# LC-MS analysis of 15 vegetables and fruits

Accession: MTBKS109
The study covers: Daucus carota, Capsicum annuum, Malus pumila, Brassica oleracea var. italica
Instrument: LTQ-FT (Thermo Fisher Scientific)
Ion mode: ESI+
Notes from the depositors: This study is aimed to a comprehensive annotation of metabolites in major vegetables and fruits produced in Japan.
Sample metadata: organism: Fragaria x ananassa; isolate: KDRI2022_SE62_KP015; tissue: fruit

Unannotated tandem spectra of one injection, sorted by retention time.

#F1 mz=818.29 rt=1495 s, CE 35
{"mz_values": [287.03, 329.18, 332.25, 347.00, 365.03, 375.15, 397.00, 436.12, 513.91, 800.27],
 "intensity_values": [116, 93, 101, 354, 1000, 85, 117, 419, 81, 542]}

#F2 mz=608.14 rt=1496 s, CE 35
{"mz_values": [178.95, 233.06, 301.09, 308.06, 432.20, 479.13, 533.13],
 "intensity_values": [140, 74, 402, 1000, 70, 239, 133]}

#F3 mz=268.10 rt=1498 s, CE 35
{"mz_values": [135.91],
 "intensity_values": [1000]}

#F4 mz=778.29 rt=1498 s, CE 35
{"mz_values": [254.98, 264.97, 286.92, 307.02, 322.89, 364.24, 364.95, 610.11, 628.14, 760.12],
 "intensity_values": [524, 182, 120, 377, 114, 119, 1000, 125, 964, 408]}

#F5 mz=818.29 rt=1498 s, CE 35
{"mz_values": [258.88, 286.99, 302.85, 328.98, 332.14, 347.10, 364.98, 374.20, 436.12, 800.00],
 "intensity_values": [54, 147, 68, 142, 115, 293, 1000, 65, 484, 344]}

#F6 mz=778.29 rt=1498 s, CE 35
{"mz_values": [255.06, 265.10, 306.97, 323.05, 364.82, 365.77, 460.90, 628.11, 629.13, 760.35],
 "intensity_values": [536, 312, 437, 183, 872, 194, 256, 1000, 489, 444]}

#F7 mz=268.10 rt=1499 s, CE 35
{"mz_values": [135.92, 136.94],
 "intensity_values": [891, 1000]}

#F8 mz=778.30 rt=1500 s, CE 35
{"mz_values": [254.97, 264.46, 265.09, 286.89, 306.95, 364.42, 365.10, 438.43, 628.10, 760.19],
 "intensity_values": [346, 130, 210, 177, 467, 489, 419, 122, 1000, 380]}

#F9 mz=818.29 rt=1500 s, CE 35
{"mz_values": [269.05, 287.04, 328.96, 332.24, 347.01, 365.05, 375.00, 436.11, 521.08, 800.20],
 "intensity_values": [101, 139, 101, 85, 441, 1000, 112, 509, 109, 480]}

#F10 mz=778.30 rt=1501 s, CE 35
{"mz_values": [255.03, 269.12, 306.91, 315.03, 364.77, 365.90, 628.04, 629.24, 759.99, 761.24],
 "intensity_values": [557, 192, 365, 234, 1000, 240, 647, 194, 306, 217]}

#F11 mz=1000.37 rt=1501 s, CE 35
{"mz_values": [322.74, 396.62, 400.68, 436.64, 452.90, 454.34, 454.99, 586.41, 587.11, 718.69],
 "intensity_values": [1000, 262, 229, 366, 222, 211, 718, 550, 306, 284]}

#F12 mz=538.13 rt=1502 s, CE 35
{"mz_values": [230.97, 306.06, 307.07, 317.14, 334.06, 335.04, 409.09, 410.08, 520.16, 521.16],
 "intensity_values": [85, 107, 107, 52, 1000, 898, 683, 745, 57, 160]}

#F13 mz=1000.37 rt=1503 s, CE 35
{"mz_values": [322.30, 322.91, 378.38, 396.96, 419.14, 454.51, 533.16, 586.27, 586.99, 718.07],
 "intensity_values": [354, 730, 293, 278, 265, 1000, 217, 212, 744, 395]}

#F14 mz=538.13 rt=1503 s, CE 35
{"mz_values": [231.05, 232.14, 306.01, 307.10, 334.03, 335.06, 409.09, 410.08, 521.19],
 "intensity_values": [58, 44, 87, 142, 657, 1000, 320, 906, 142]}

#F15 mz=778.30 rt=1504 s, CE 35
{"mz_values": [254.93, 264.92, 286.98, 306.93, 322.76, 364.80, 365.91, 628.08, 629.07, 760.26],
 "intensity_values": [352, 364, 308, 358, 153, 1000, 185, 799, 464, 482]}

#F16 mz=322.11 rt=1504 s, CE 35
{"mz_values": [175.93, 192.98, 233.05, 304.02],
 "intensity_values": [210, 1000, 162, 61]}

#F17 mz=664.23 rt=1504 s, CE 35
{"mz_values": [264.94, 364.90, 438.71, 496.60, 524.15, 592.72, 628.28, 629.07, 646.35, 651.85],
 "intensity_values": [440, 1000, 501, 444, 309, 277, 758, 283, 271, 523]}

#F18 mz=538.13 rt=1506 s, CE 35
{"mz_values": [230.98, 232.02, 306.01, 307.11, 334.03, 335.05, 409.06, 410.07, 521.26],
 "intensity_values": [57, 41, 83, 86, 659, 1000, 344, 848, 153]}

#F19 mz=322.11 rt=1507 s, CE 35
{"mz_values": [176.01, 192.99, 233.10, 304.18],
 "intensity_values": [204, 1000, 167, 63]}

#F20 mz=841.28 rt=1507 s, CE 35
{"mz_values": [330.93, 348.87, 481.29, 528.81, 659.87, 690.87, 708.84, 709.74, 822.21, 823.07],
 "intensity_values": [295, 198, 376, 597, 850, 1000, 340, 506, 324, 622]}

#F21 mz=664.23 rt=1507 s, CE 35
{"mz_values": [264.98, 306.99, 364.40, 365.07, 402.39, 438.28, 619.19, 625.70, 627.72, 628.56],
 "intensity_values": [410, 303, 289, 567, 261, 229, 414, 250, 235, 1000]}

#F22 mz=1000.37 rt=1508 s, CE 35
{"mz_values": [322.77, 361.08, 454.68, 536.37, 546.39, 586.51, 603.11, 698.17, 718.22],
 "intensity_values": [843, 596, 1000, 492, 482, 164, 412, 77, 226]}

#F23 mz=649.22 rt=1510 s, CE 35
{"mz_values": [284.95, 307.02, 324.98, 326.77, 355.88, 365.05, 410.52, 478.14, 561.32, 631.28],
 "intensity_values": [354, 304, 473, 481, 736, 336, 188, 535, 548, 1000]}

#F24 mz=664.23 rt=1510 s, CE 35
{"mz_values": [254.93, 307.07, 322.66, 364.72, 438.99, 454.82, 460.71, 628.48, 629.10, 651.91],
 "intensity_values": [225, 356, 168, 1000, 312, 320, 172, 617, 191, 532]}

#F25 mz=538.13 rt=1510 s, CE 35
{"mz_values": [231.07, 308.02, 334.06, 335.07, 336.01, 409.11, 410.11, 411.08, 521.17, 522.25],
 "intensity_values": [69, 108, 406, 655, 1000, 257, 636, 786, 108, 123]}

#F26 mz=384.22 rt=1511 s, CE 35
{"mz_values": [132.00],
 "intensity_values": [1000]}

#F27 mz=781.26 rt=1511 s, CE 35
{"mz_values": [284.81, 325.04, 326.19, 327.00, 342.82, 364.79, 457.18, 458.77, 628.14, 648.81],
 "intensity_values": [249, 1000, 196, 190, 250, 736, 697, 592, 292, 335]}

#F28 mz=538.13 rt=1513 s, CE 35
{"mz_values": [231.01, 306.02, 317.05, 334.04, 409.05, 520.19],
 "intensity_values": [59, 120, 43, 1000, 733, 111]}

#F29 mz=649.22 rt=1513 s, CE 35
{"mz_values": [284.86, 307.08, 324.85, 326.90, 331.13, 364.71, 458.65, 516.57, 517.18, 630.72],
 "intensity_values": [609, 394, 566, 851, 372, 1000, 404, 744, 346, 549]}

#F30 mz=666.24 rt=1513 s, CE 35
{"mz_values": [285.13, 309.11, 457.37, 459.06, 496.82, 517.12, 595.08, 607.50, 630.68, 648.76],
 "intensity_values": [86, 88, 182, 204, 129, 111, 119, 94, 96, 1000]}

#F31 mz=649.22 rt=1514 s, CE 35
{"mz_values": [284.95, 326.54, 328.90, 364.98, 460.05, 485.17, 521.04, 575.86, 631.65, 632.47],
 "intensity_values": [547, 728, 1000, 856, 535, 558, 561, 777, 452, 820]}

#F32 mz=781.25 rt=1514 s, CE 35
{"mz_values": [254.93, 285.12, 306.78, 325.08, 326.12, 326.83, 364.81, 457.04, 458.32, 628.20],
 "intensity_values": [368, 337, 367, 656, 447, 561, 1000, 417, 276, 511]}

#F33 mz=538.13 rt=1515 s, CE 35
{"mz_values": [230.98, 306.08, 317.15, 334.07, 409.10, 520.20],
 "intensity_values": [65, 102, 46, 1000, 743, 104]}

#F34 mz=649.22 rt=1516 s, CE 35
{"mz_values": [285.04, 306.82, 309.04, 324.95, 326.93, 364.68, 457.14, 458.98, 516.47, 631.05],
 "intensity_values": [480, 625, 459, 1000, 812, 347, 510, 807, 535, 752]}

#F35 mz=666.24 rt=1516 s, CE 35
{"mz_values": [284.96, 306.97, 326.89, 457.18, 458.80, 496.77, 516.63, 630.54, 647.96, 648.76],
 "intensity_values": [133, 92, 104, 82, 364, 128, 195, 92, 147, 1000]}

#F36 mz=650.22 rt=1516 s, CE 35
{"mz_values": [255.12, 306.70, 326.12, 326.97, 364.98, 458.12, 475.64, 517.55, 634.68, 640.75],
 "intensity_values": [506, 679, 748, 857, 923, 627, 740, 1000, 495, 922]}

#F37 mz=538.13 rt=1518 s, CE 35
{"mz_values": [231.03, 306.12, 317.15, 334.03, 409.06, 520.13],
 "intensity_values": [57, 130, 57, 1000, 711, 111]}

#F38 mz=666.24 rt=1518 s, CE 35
{"mz_values": [284.98, 322.83, 326.78, 365.13, 457.07, 458.79, 516.67, 630.50, 631.26, 648.74],
 "intensity_values": [99, 73, 115, 71, 123, 251, 136, 78, 115, 1000]}

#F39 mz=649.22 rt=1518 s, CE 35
{"mz_values": [279.23, 285.00, 306.91, 326.48, 489.25, 517.93, 554.91, 571.06, 631.76, 640.44],
 "intensity_values": [385, 813, 488, 752, 1000, 385, 547, 455, 616, 819]}

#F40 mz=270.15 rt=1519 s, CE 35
{"mz_values": [252.24, 252.96],
 "intensity_values": [344, 1000]}

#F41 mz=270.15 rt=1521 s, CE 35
{"mz_values": [252.23, 252.95],
 "intensity_values": [253, 1000]}

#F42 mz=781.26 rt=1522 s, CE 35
{"mz_values": [284.98, 324.97, 328.42, 364.99, 441.26, 619.02, 635.02, 640.36, 649.33, 652.03],
 "intensity_values": [1000, 305, 177, 212, 192, 321, 218, 240, 424, 286]}

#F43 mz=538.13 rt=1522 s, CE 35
{"mz_values": [231.07, 308.02, 319.08, 334.06, 335.15, 336.01, 409.11, 410.07, 411.07, 522.20],
 "intensity_values": [52, 119, 69, 225, 358, 1000, 122, 300, 960, 146]}

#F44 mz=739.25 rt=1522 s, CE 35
{"mz_values": [294.95, 324.97, 547.00, 559.19, 588.78, 607.37, 702.95, 720.64, 721.24, 727.39],
 "intensity_values": [947, 863, 1000, 736, 873, 424, 502, 834, 915, 977]}

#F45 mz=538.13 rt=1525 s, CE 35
{"mz_values": [231.02, 308.13, 319.14, 334.10, 335.09, 335.99, 409.11, 410.08, 411.04, 522.20],
 "intensity_values": [54, 113, 46, 273, 355, 1000, 165, 325, 863, 147]}

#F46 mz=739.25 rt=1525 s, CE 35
{"mz_values": [255.25, 427.15, 456.89, 474.73, 481.16, 588.89, 607.30, 664.17, 702.91, 720.74],
 "intensity_values": [284, 354, 382, 304, 307, 1000, 410, 391, 276, 458]}

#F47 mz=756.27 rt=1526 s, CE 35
{"mz_values": [296.27, 426.99, 457.18, 522.58, 542.20, 551.20, 564.15, 588.88, 720.87, 738.84],
 "intensity_values": [97, 172, 109, 65, 55, 103, 59, 161, 390, 1000]}

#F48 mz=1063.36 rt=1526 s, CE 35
{"mz_values": [935.29],
 "intensity_values": [1000]}

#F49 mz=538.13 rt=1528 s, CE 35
{"mz_values": [231.06, 306.10, 307.08, 318.13, 334.09, 335.07, 409.09, 410.15, 521.27],
 "intensity_values": [60, 68, 93, 49, 630, 1000, 353, 892, 166]}

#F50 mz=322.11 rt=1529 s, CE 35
{"mz_values": [175.93, 192.96, 233.08, 304.07],
 "intensity_values": [206, 1000, 161, 61]}

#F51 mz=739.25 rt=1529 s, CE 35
{"mz_values": [456.73, 551.36, 558.69, 576.12, 588.83, 610.22, 611.21, 657.27, 720.16, 720.95],
 "intensity_values": [349, 399, 541, 1000, 474, 741, 423, 331, 373, 488]}

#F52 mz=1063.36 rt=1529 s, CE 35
{"mz_values": [523.16, 738.33, 905.25, 912.34],
 "intensity_values": [776, 1000, 194, 429]}

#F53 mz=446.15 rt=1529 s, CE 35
{"mz_values": [135.00, 152.01],
 "intensity_values": [62, 1000]}

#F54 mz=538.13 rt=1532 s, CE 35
{"mz_values": [230.96, 306.01, 307.03, 334.04, 335.01, 409.09, 410.07, 520.20, 521.16],
 "intensity_values": [65, 115, 70, 1000, 570, 789, 509, 75, 118]}

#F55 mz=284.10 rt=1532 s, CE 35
{"mz_values": [151.94],
 "intensity_values": [1000]}

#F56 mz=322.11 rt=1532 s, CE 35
{"mz_values": [143.95, 175.98, 192.98, 233.07, 304.10],
 "intensity_values": [44, 220, 1000, 176, 74]}

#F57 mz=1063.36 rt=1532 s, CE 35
{"mz_values": [739.89, 799.55],
 "intensity_values": [1000, 333]}

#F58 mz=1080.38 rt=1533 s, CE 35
{"mz_values": [948.68, 950.84],
 "intensity_values": [462, 1000]}

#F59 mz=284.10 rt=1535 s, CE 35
{"mz_values": [151.95],
 "intensity_values": [1000]}

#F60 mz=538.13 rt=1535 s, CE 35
{"mz_values": [231.00, 306.03, 307.14, 317.03, 334.06, 335.08, 409.08, 410.16, 520.22, 521.20],
 "intensity_values": [64, 101, 86, 47, 1000, 829, 692, 661, 61, 153]}

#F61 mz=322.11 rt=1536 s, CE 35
{"mz_values": [143.92, 175.92, 192.94, 233.00, 304.06],
 "intensity_values": [43, 218, 1000, 175, 81]}

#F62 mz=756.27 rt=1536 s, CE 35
{"mz_values": [456.34, 558.67, 588.88, 591.30, 603.91, 606.78, 720.35, 721.05, 737.65, 738.91],
 "intensity_values": [207, 406, 284, 271, 261, 279, 546, 515, 200, 1000]}

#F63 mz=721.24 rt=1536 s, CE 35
{"mz_values": [390.78, 427.15, 456.73, 485.05, 527.08, 542.26, 562.06, 588.80, 647.35, 703.53],
 "intensity_values": [215, 224, 373, 148, 195, 139, 140, 1000, 161, 175]}

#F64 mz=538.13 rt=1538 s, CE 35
{"mz_values": [231.03, 306.09, 317.14, 334.11, 409.08, 520.16],
 "intensity_values": [69, 125, 45, 1000, 686, 112]}

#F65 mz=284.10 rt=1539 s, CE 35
{"mz_values": [151.93],
 "intensity_values": [1000]}

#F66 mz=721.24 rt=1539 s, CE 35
{"mz_values": [264.65, 456.85, 555.93, 558.89, 588.63, 589.25, 592.25, 601.49, 618.95, 704.69],
 "intensity_values": [186, 1000, 204, 404, 141, 96, 119, 176, 110, 194]}

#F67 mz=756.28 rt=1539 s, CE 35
{"mz_values": [324.87, 456.53, 474.97, 558.58, 576.49, 588.87, 606.84, 720.93, 738.75, 739.44],
 "intensity_values": [117, 149, 116, 91, 137, 300, 188, 1000, 930, 132]}

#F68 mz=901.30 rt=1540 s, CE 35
{"mz_values": [334.16, 457.28, 538.74, 539.36, 593.25, 656.22, 710.33, 761.26, 803.18, 846.91],
 "intensity_values": [200, 366, 1000, 382, 452, 545, 260, 394, 222, 206]}

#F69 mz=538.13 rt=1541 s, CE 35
{"mz_values": [230.98, 306.01, 317.18, 334.01, 409.05, 520.27],
 "intensity_values": [69, 120, 51, 1000, 762, 102]}

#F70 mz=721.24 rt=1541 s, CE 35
{"mz_values": [264.90, 396.44, 426.57, 427.23, 456.89, 548.82, 589.04, 639.26, 646.59, 703.03],
 "intensity_values": [474, 327, 530, 347, 1000, 395, 658, 579, 481, 615]}

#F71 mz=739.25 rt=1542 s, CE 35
{"mz_values": [303.09, 432.00, 480.97, 482.24, 592.23, 593.27, 610.09, 611.23, 721.31, 722.15],
 "intensity_values": [132, 129, 251, 148, 114, 124, 1000, 648, 325, 184]}

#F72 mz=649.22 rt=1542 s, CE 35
{"mz_values": [230.97, 301.80, 388.09, 410.67, 459.19, 478.08, 553.69, 613.56, 630.82, 639.97],
 "intensity_values": [461, 537, 523, 753, 708, 1000, 701, 471, 877, 896]}

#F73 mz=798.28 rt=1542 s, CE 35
{"mz_values": [266.56, 302.21, 440.83, 593.20, 605.07, 632.20, 633.10, 752.91, 779.32, 780.53],
 "intensity_values": [416, 406, 412, 437, 313, 965, 827, 512, 419, 1000]}

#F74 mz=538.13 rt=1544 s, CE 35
{"mz_values": [231.11, 306.07, 317.07, 334.10, 409.15, 520.18],
 "intensity_values": [55, 109, 53, 1000, 685, 110]}

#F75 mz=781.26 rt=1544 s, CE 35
{"mz_values": [314.74, 416.82, 578.51, 589.23, 618.97, 690.20, 745.10, 762.24, 762.85, 764.44],
 "intensity_values": [693, 484, 441, 496, 919, 530, 572, 597, 615, 1000]}

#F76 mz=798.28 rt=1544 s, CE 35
{"mz_values": [238.04, 246.84, 426.72, 498.47, 590.98, 626.90, 663.97, 666.10, 693.67, 779.54],
 "intensity_values": [438, 385, 1000, 199, 234, 396, 384, 564, 410, 565]}

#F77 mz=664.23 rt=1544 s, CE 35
{"mz_values": [264.94, 364.84, 454.83, 496.75, 614.82, 628.35, 628.96, 631.58, 646.39, 652.18],
 "intensity_values": [460, 718, 441, 238, 282, 955, 1000, 283, 464, 710]}

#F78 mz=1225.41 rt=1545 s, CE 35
{"mz_values": [577.14, 979.06, 993.95, 1010.61, 1062.81, 1075.72],
 "intensity_values": [952, 577, 1000, 338, 618, 431]}

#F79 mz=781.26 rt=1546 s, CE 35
{"mz_values": [392.86, 559.67, 589.24, 635.09, 647.21, 648.32, 720.41, 762.33, 763.37, 772.93],
 "intensity_values": [181, 224, 373, 139, 189, 234, 207, 680, 251, 1000]}

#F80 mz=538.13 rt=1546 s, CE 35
{"mz_values": [231.05, 308.03, 334.06, 335.03, 336.02, 409.08, 410.23, 411.09, 521.15, 522.24],
 "intensity_values": [62, 119, 295, 431, 1000, 182, 505, 820, 65, 138]}

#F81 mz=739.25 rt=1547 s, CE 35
{"mz_values": [366.19, 432.23, 481.12, 589.09, 592.22, 610.17, 611.28, 703.32, 721.22, 722.26],
 "intensity_values": [303, 281, 226, 132, 196, 1000, 479, 194, 786, 359]}

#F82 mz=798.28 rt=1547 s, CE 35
{"mz_values": [301.91, 439.79, 458.57, 497.99, 533.83, 538.28, 643.21, 648.86, 651.22, 754.42],
 "intensity_values": [330, 544, 305, 493, 290, 298, 680, 349, 415, 1000]}

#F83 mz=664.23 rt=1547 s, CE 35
{"mz_values": [264.80, 307.08, 364.81, 438.97, 454.86, 496.51, 618.92, 628.66, 646.34, 651.94],
 "intensity_values": [259, 232, 1000, 511, 322, 301, 246, 988, 267, 357]}

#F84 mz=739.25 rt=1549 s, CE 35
{"mz_values": [297.27, 308.13, 366.26, 432.08, 481.06, 592.16, 610.19, 703.31, 720.78, 721.41],
 "intensity_values": [77, 82, 393, 114, 238, 97, 1000, 267, 187, 676]}

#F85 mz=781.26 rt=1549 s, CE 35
{"mz_values": [324.94, 390.22, 472.23, 497.06, 588.94, 634.33, 714.32, 743.12, 745.33, 764.19],
 "intensity_values": [317, 1000, 339, 339, 994, 372, 478, 756, 272, 455]}

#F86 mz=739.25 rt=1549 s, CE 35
{"mz_values": [297.15, 366.25, 367.41, 499.32, 592.21, 610.22, 611.22, 703.37, 721.26, 722.19],
 "intensity_values": [109, 331, 96, 145, 167, 1000, 238, 169, 571, 296]}

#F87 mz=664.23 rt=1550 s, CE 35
{"mz_values": [264.89, 306.80, 364.75, 496.49, 615.40, 628.18, 629.07, 630.90, 651.76, 652.56],
 "intensity_values": [452, 439, 1000, 473, 379, 715, 865, 377, 549, 438]}

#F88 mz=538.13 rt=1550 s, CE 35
{"mz_values": [308.14, 319.14, 334.04, 335.12, 336.04, 409.19, 410.31, 411.17, 465.12, 522.21],
 "intensity_values": [139, 51, 197, 282, 966, 113, 315, 1000, 93, 152]}

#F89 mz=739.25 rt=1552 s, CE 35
{"mz_values": [297.23, 366.17, 457.10, 481.09, 588.81, 592.19, 610.21, 703.28, 721.17, 722.30],
 "intensity_values": [110, 541, 80, 70, 117, 116, 929, 256, 1000, 115]}

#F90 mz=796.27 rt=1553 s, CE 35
{"mz_values": [268.97, 307.09, 365.02, 438.92, 460.49, 470.33, 496.64, 540.13, 624.97, 777.26],
 "intensity_values": [381, 374, 524, 602, 383, 777, 778, 457, 1000, 995]}

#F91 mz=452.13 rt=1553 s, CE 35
{"mz_values": [176.92, 179.06, 205.08, 286.85, 305.00, 306.08, 308.04, 434.12, 442.70],
 "intensity_values": [71, 103, 57, 44, 97, 351, 1000, 577, 45]}

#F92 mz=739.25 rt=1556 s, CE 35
{"mz_values": [366.21, 397.02, 426.72, 457.09, 553.36, 592.34, 606.25, 610.16, 703.28, 721.31],
 "intensity_values": [372, 145, 150, 162, 128, 155, 105, 1000, 211, 910]}

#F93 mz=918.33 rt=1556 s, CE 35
{"mz_values": [588.94, 653.45, 829.05, 848.20, 849.31, 865.22, 883.17, 890.55, 891.77],
 "intensity_values": [578, 340, 463, 103, 407, 247, 1000, 854, 211]}

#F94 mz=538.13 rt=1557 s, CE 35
{"mz_values": [231.00, 306.01, 307.01, 317.13, 334.03, 335.10, 409.18, 410.11, 474.39, 521.27],
 "intensity_values": [63, 79, 105, 50, 725, 1000, 450, 809, 50, 133]}

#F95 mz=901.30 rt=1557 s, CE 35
{"mz_values": [313.60, 607.30, 614.60, 688.09, 739.35, 749.51, 768.03, 825.82, 837.02, 883.31],
 "intensity_values": [546, 623, 425, 356, 957, 913, 495, 545, 427, 1000]}

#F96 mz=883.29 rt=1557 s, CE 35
{"mz_values": [409.05, 551.27, 582.95, 619.01, 690.78, 701.28, 736.34, 751.37, 754.38, 865.32],
 "intensity_values": [323, 850, 338, 517, 737, 473, 433, 552, 503, 1000]}

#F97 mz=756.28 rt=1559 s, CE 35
{"mz_values": [427.05, 475.05, 558.74, 564.22, 588.96, 606.33, 720.33, 721.01, 738.64, 739.28],
 "intensity_values": [214, 264, 228, 165, 373, 243, 360, 768, 1000, 813]}

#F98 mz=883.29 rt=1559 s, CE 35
{"mz_values": [607.89, 640.14, 691.25, 731.17, 734.70, 736.31, 816.75, 837.59, 864.91, 865.54],
 "intensity_values": [527, 611, 258, 431, 289, 1000, 550, 579, 982, 549]}

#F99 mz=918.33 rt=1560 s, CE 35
{"mz_values": [588.89, 859.03],
 "intensity_values": [435, 1000]}

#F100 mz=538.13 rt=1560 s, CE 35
{"mz_values": [233.01, 308.14, 334.00, 335.03, 336.04, 409.02, 410.19, 411.09, 465.20, 522.18],
 "intensity_values": [43, 135, 84, 113, 540, 54, 146, 1000, 119, 123]}
